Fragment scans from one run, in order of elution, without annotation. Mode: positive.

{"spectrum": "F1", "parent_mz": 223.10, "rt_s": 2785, "peak_list": [[149.0230,100],[177.0542,13],[150.0263,6]]}

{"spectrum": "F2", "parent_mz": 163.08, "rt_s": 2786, "peak_list": [[100.0246,100],[82.0142,66],[105.0337,64],[89.0601,28],[123.0403,16],[57.0706,11],[118.0349,7],[83.0859,6],[107.0704,5],[106.0370,5]]}

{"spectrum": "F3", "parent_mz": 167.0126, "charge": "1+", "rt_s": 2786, "peak_list": [[84.9601,100],[102.9704,28],[125.9861,15],[120.9808,6],[102.0221,5],[111.0206,4]]}

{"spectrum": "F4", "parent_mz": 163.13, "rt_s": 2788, "peak_list": [[100.0246,100],[82.0142,65],[105.0336,51],[89.0601,22],[123.0402,15],[57.0706,8],[118.0349,7],[83.0859,4]]}

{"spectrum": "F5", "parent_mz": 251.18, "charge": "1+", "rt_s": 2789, "peak_list": [[181.0147,100],[197.0279,65],[188.0226,44],[172.0094,36],[149.0230,34],[251.1788,27],[181.1007,20],[98.9844,17],[197.0412,16],[190.0200,13],[179.0173,9],[59.0498,8],[209.1320,8],[163.0042,6]]}

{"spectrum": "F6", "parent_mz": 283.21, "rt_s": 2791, "peak_list": [[209.1322,100],[213.1270,96],[95.0859,94],[265.1945,82],[213.0906,81],[81.0704,77],[241.1217,71],[195.1166,67],[265.1581,67],[199.1114,65],[109.1014,61],[223.1478,60],[255.1741,58],[227.1427,55]]}

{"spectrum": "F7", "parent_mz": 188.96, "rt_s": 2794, "peak_list": [[106.9046,100],[147.9306,97],[149.0229,40]]}

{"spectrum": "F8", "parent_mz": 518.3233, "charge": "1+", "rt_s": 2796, "peak_list": [[184.0729,100],[104.1072,70],[86.0968,12]]}

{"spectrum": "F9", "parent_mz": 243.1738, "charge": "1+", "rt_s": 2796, "peak_list": [[173.0957,100],[243.1737,82],[174.0990,11],[179.9902,10],[187.1112,9],[179.9808,4],[203.0755,4]]}

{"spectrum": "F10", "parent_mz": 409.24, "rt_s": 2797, "peak_list": [[183.1166,100],[105.0700,87],[237.1632,72],[91.0546,69],[159.1166,66],[239.1789,64],[209.1321,64],[171.1165,57],[267.1736,57],[197.1321,56],[211.1478,53],[107.0857,53],[225.1633,50],[79.0547,50]]}

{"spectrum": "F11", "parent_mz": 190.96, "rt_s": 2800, "peak_list": [[108.9042,100],[149.9303,95],[149.0229,75],[128.0190,35],[110.0087,25],[150.0262,9],[59.0498,7]]}

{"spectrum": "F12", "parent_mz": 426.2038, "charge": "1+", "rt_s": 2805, "peak_list": [[227.0827,100],[135.0802,22],[228.0860,11],[223.1323,9]]}

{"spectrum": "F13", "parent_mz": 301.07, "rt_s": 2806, "peak_list": [[269.0439,100],[283.0595,24],[270.0472,15],[268.1817,6],[283.2054,6],[271.2050,5],[253.1582,5],[283.1690,4]]}

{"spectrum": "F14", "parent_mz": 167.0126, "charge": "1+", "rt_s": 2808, "peak_list": [[84.9601,100],[102.9705,30],[125.9862,13],[120.9808,7],[111.0207,4]]}

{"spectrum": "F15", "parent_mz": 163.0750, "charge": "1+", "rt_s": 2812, "peak_list": [[100.0245,100],[82.0142,67],[105.0336,52],[163.0749,27],[89.0600,25],[123.0402,21],[57.0706,11],[118.0349,7],[83.0859,4],[107.0704,4]]}

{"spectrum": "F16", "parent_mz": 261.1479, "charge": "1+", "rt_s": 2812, "peak_list": [[243.1374,100],[227.1061,17],[244.1408,16],[197.1322,16],[187.0876,10],[191.0585,9],[154.9413,9],[197.0824,9],[172.9519,8],[192.0918,7],[219.0534,7],[228.1092,7],[225.1270,6],[215.1425,6]]}

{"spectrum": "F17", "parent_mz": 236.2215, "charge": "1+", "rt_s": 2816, "peak_list": [[89.0601,100],[107.0704,59],[71.0861,31],[57.0706,18],[81.0703,5]]}

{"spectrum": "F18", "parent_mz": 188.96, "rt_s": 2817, "peak_list": [[106.9046,100],[147.9306,96],[149.0229,45]]}

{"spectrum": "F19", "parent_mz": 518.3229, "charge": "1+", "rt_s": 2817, "peak_list": [[184.0729,100],[104.1072,69],[86.0968,12],[298.0702,7]]}

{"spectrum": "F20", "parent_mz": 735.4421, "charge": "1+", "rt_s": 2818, "peak_list": [[357.2022,100],[339.1917,30],[401.2292,22],[358.2055,14],[184.0729,4],[340.1956,4]]}

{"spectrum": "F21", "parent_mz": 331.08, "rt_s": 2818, "peak_list": [[299.0543,100],[300.0576,14],[91.0546,12],[98.9844,11],[240.2680,7],[272.0672,6]]}

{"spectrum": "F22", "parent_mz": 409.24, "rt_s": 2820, "peak_list": [[183.1165,100],[105.0701,72],[171.1164,71],[197.1321,71],[237.1632,65],[209.1320,61],[227.0828,61],[239.1788,58],[135.0802,55],[91.0546,54],[107.0857,54],[223.1476,53],[81.0703,53],[159.1165,53]]}

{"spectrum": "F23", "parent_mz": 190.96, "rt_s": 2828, "peak_list": [[108.9043,100],[149.9305,93],[149.0231,67],[128.0191,31],[110.0088,21],[150.0263,9],[59.0498,8],[163.0273,6],[135.1166,4]]}

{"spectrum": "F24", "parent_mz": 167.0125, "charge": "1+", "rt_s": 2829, "peak_list": [[84.9601,100],[102.9704,26],[125.9861,15],[102.0220,9],[111.0206,8],[93.9843,7],[124.0868,6],[102.9895,6],[120.9807,6],[84.0117,6]]}

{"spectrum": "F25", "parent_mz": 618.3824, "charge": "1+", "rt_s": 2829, "peak_list": [[618.3818,100],[547.3447,74],[476.3087,18],[548.3468,17],[501.3401,15],[478.2253,10],[430.3029,10],[401.2289,5],[407.1891,5]]}

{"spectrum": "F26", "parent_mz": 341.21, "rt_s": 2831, "peak_list": [[323.1993,100],[95.0857,86],[301.1404,85],[109.1012,79],[81.0703,75],[187.1477,64],[183.1165,58],[247.0512,58],[171.1164,58],[197.1320,57],[301.2151,55],[341.2088,52],[121.1010,52],[223.1476,51]]}

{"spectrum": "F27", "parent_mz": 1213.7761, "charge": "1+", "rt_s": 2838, "peak_list": [[618.3815,100],[619.3847,21],[547.3450,16]]}

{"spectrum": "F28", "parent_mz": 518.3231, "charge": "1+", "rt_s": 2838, "peak_list": [[184.0731,100],[104.1072,63],[86.0969,12],[299.0610,5],[60.0815,5]]}

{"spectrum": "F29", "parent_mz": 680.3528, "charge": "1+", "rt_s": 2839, "peak_list": [[381.1796,100],[407.1954,57],[506.2276,19],[494.1919,15],[399.1912,12],[382.1839,9],[634.3456,7],[184.0727,7],[425.2065,7],[408.1976,6],[456.1886,5],[435.1912,5],[474.2003,5]]}

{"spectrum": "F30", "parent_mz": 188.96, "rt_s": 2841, "peak_list": [[147.9307,100],[106.9046,99],[149.0230,48]]}

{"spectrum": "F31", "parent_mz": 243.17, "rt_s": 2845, "peak_list": [[173.0957,100],[243.1737,84],[179.9902,17],[174.0990,12],[187.1113,10],[95.0858,8],[81.0704,7],[215.1425,6],[161.0118,6],[197.1319,6],[203.0760,6],[179.9807,5],[123.1166,5],[109.1012,4]]}

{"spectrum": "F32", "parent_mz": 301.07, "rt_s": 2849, "peak_list": [[269.0437,100],[283.0593,57],[268.1816,16],[270.0471,15],[283.1686,15],[253.1580,10],[283.2051,9],[284.0626,8],[95.0850,7],[255.2103,7],[123.1159,5],[301.0701,5],[215.1062,5],[109.1004,5]]}

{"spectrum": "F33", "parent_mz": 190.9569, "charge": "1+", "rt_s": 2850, "peak_list": [[108.9043,100],[149.9304,95],[149.0230,75],[128.0190,28],[110.0088,20],[150.0263,9],[59.0498,8]]}

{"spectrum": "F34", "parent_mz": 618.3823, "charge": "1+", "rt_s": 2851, "peak_list": [[618.3817,100],[547.3450,75],[476.3086,19],[501.3403,17],[548.3487,15],[430.3032,10],[478.2262,4],[363.2247,4],[477.3110,4],[529.3334,3]]}

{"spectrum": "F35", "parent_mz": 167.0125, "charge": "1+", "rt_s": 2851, "peak_list": [[84.9601,100],[102.9705,28],[125.9861,16],[111.0206,6],[120.9808,6],[102.0221,6],[124.0868,5],[93.9844,4],[84.0118,4]]}

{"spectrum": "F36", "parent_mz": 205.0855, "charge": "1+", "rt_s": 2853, "peak_list": [[149.0231,100],[142.0347,18],[124.0243,11],[57.0706,8],[150.0264,7],[87.0444,5]]}

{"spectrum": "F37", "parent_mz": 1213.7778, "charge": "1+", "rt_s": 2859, "peak_list": [[618.3820,100],[619.3851,22],[547.3450,15]]}

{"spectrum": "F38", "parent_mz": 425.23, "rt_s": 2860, "peak_list": [[107.0493,100],[171.1165,94],[131.0489,88],[133.0645,87],[105.0700,87],[81.0703,85],[183.1165,76],[79.0547,76],[209.1320,68],[91.0546,68],[107.0857,66],[227.1788,63],[95.0858,62],[157.1009,61]]}

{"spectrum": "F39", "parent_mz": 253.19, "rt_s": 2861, "peak_list": [[183.1165,100],[184.1198,12],[197.1320,10]]}

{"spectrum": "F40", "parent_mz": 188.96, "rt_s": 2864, "peak_list": [[106.9046,100],[147.9307,97],[149.0229,35]]}

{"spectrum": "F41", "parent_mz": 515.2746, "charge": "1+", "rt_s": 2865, "peak_list": [[266.0650,100],[220.0597,75],[182.0443,40],[248.0546,30],[267.0681,9],[294.0596,7],[81.0703,7],[221.0633,6],[250.1064,5],[342.2778,4],[265.0577,4]]}

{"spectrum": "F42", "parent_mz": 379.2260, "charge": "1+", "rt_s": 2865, "peak_list": [[133.0644,100],[105.0700,87],[95.0857,74],[183.1165,71],[81.0702,68],[242.1658,67],[255.1736,61],[171.1160,60],[237.1630,60],[209.1319,58],[91.0545,56],[119.0490,53],[159.1163,50],[109.1011,47]]}

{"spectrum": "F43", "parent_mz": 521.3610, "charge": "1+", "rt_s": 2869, "peak_list": [[116.0706,100],[175.1437,76],[60.0814,61],[70.0657,29],[184.0728,11],[521.3615,6],[380.3147,5],[104.1071,4],[176.1469,4]]}

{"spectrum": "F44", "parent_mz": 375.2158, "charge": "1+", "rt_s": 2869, "peak_list": [[183.1162,100],[253.1945,92],[159.1164,91],[95.0858,90],[251.1787,87],[269.1893,84],[119.0855,77],[201.1268,73],[173.1321,72],[107.0857,71],[211.1478,67],[83.0860,66],[81.0704,62],[245.1168,62]]}

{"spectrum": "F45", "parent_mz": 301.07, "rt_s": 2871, "peak_list": [[269.0437,100],[283.0593,55],[255.2100,13],[270.0470,12],[283.2049,11],[283.1686,10],[284.0625,9],[213.1269,8],[241.1580,7],[227.1426,6],[95.0858,6],[199.1476,5],[109.1013,5],[173.1321,5]]}

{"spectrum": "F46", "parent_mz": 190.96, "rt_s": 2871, "peak_list": [[108.9043,100],[149.9304,95],[149.0230,71],[128.0190,40],[110.0088,28],[150.0263,9],[59.0498,7],[151.0348,7]]}

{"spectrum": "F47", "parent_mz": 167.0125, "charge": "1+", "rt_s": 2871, "peak_list": [[84.9601,100],[102.9705,30],[125.9861,18],[102.0221,10],[93.9844,9],[111.0207,7],[124.0869,7],[120.9808,7],[102.9896,6],[84.0118,6],[143.9965,5]]}

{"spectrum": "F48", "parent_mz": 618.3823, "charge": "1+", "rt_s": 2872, "peak_list": [[618.3820,100],[547.3455,68],[314.2763,52],[313.2728,29],[548.3472,16],[476.3082,16],[220.0367,14],[501.3409,13],[315.2795,11],[430.3042,10],[184.0732,9],[95.0858,5],[81.0703,4],[269.1898,4]]}

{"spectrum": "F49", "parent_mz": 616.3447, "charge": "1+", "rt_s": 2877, "peak_list": [[313.2727,100],[220.0365,25],[314.2762,14],[95.0858,6],[188.0914,5],[257.2469,5],[81.0703,4]]}

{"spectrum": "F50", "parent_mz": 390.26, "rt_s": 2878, "peak_list": [[149.0230,100],[285.1840,34],[267.1736,27],[243.1737,11],[286.1873,6],[71.0861,6],[268.1769,4],[57.0706,4]]}

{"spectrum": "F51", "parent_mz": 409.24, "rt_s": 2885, "peak_list": [[91.0546,100],[105.0700,88],[81.0704,80],[183.1165,77],[211.1477,65],[133.0647,63],[95.0859,60],[79.0547,59],[171.1164,58],[197.1323,57],[243.1737,57],[107.0858,56],[225.1633,56],[117.0699,54]]}

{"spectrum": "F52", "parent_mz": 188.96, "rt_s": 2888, "peak_list": [[147.9306,100],[106.9046,100],[149.0229,38]]}

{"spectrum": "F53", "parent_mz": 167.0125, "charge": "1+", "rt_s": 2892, "peak_list": [[84.9600,100],[102.9704,28],[125.9860,15],[120.9807,6],[93.9843,6],[111.0206,6],[102.0220,6],[124.0868,5],[84.0117,4]]}

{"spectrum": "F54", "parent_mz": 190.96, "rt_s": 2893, "peak_list": [[108.9043,100],[149.9304,96],[149.0230,60],[128.0190,38],[110.0087,26],[150.0262,7],[59.0498,7],[151.0347,4]]}

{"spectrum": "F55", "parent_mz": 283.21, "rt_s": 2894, "peak_list": [[95.0858,100],[265.1942,81],[81.0703,79],[109.1012,77],[265.1577,68],[209.1318,66],[213.0904,62],[213.1267,57],[123.1166,57],[121.1011,56],[69.0704,55],[227.1425,53],[223.1474,53],[241.1582,50]]}

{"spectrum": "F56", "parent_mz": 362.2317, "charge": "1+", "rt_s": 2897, "peak_list": [[243.1737,100],[285.1841,69],[244.1771,17],[286.1876,14],[173.0957,4]]}

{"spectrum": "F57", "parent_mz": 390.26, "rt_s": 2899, "peak_list": [[149.0230,100],[285.1842,11],[243.1738,11],[71.0861,6],[57.0706,4]]}

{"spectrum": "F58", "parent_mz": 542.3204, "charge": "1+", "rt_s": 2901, "peak_list": [[146.9814,100],[337.2723,49],[86.0968,28],[483.2473,15],[338.2752,8],[359.2544,7],[81.0704,6],[69.0705,6],[95.0858,6],[104.1071,5]]}

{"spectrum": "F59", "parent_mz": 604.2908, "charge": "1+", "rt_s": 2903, "peak_list": [[104.1072,100],[319.1934,24],[86.0968,23],[337.2031,12],[240.0992,9],[439.1920,8],[455.1870,8],[502.2601,7],[184.0729,6],[268.0253,5],[443.1870,5],[473.1971,5],[180.9567,5],[236.9829,5]]}

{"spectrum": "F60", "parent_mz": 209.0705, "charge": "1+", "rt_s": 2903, "peak_list": [[84.9601,100],[125.9861,43],[102.9704,29],[143.9964,12],[120.9807,6],[145.0090,4]]}

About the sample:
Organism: Aspergillus wentii
Instrument: Q Exactive
Dataset: FAC-MS A terreus
